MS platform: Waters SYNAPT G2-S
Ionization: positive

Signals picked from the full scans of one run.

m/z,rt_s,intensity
269.080,34,2.4e4
663.451,34,1.0e4
271.060,35,2.3e5
315.085,35,8.1e3
149.060,35,4.7e3
219.136,35,3.7e3
209.153,35,3.4e3
283.060,35,3.3e3
216.138,37,3.7e5
202.121,37,4.5e4
145.087,37,1.5e4
172.076,37,1.3e4
186.091,37,9.7e3
174.091,37,8.7e3
188.107,37,7.3e3
167.107,37,6.3e3
139.039,37,5.9e3
204.138,37,5.2e3
373.106,37,5.0e3
214.122,37,4.5e3
287.091,37,4.3e3
259.096,37,3.3e3
157.088,37,3.2e3
229.016,37,2.7e3
313.070,38,1.1e5
285.075,38,7.7e4
225.053,38,9.0e3
119.085,38,4.5e3
164.107,38,2.9e3
255.065,39,5.3e5
234.148,39,1.5e5
323.058,39,5.6e4
243.101,39,3.9e4
123.044,39,3.6e4
270.079,39,3.4e4
190.122,39,3.0e4
133.064,39,1.3e4
107.049,39,1.2e4
175.148,39,8.7e3
211.169,39,8.4e3
121.101,39,6.8e3
193.158,39,6.7e3
192.138,39,4.4e3
148.075,39,3.5e3
105.070,39,3.4e3
409.020,39,3.2e3
199.075,39,3.1e3
227.070,39,3.1e3
176.107,40,4.7e3
230.117,40,4.5e3
173.132,40,2.7e3
271.059,41,7.0e4
164.070,41,8.3e3
176.070,41,6.5e3
257.080,41,6.0e3
449.252,41,5.7e3
193.049,41,5.2e3
160.077,41,4.1e3
158.060,41,3.7e3
486.502,41,3.2e3
165.054,41,2.7e3
126.055,41,2.6e3
250.144,42,7.1e3
246.112,42,5.6e3
187.122,42,4.7e3
214.143,42,4.2e3
196.133,42,3.9e3
153.138,42,3.5e3
134.060,43,3.2e5
106.065,43,2.4e4
177.102,43,8.9e3
118.065,43,6.4e3
225.160,43,5.8e3
116.050,43,3.9e3
247.088,43,3.7e3
132.044,43,3.6e3
133.052,43,2.8e3
351.016,44,1.4e4
110.060,44,8.6e3
140.070,44,5.8e3
315.086,44,5.4e3
285.075,45,7.4e4
209.128,45,2.3e4
162.055,45,1.3e4
170.063,45,4.7e3
124.042,45,4.2e3
152.070,45,4.1e3
195.113,45,2.8e3
182.129,46,3.1e5
122.060,46,1.7e5
202.016,46,1.2e5
335.021,46,5.9e4
346.167,46,3.3e4
301.070,46,2.9e4
792.588,46,1.6e4
190.086,46,1.0e4
144.102,46,9.6e3
179.143,46,7.7e3
172.075,46,5.5e3
151.123,46,4.5e3
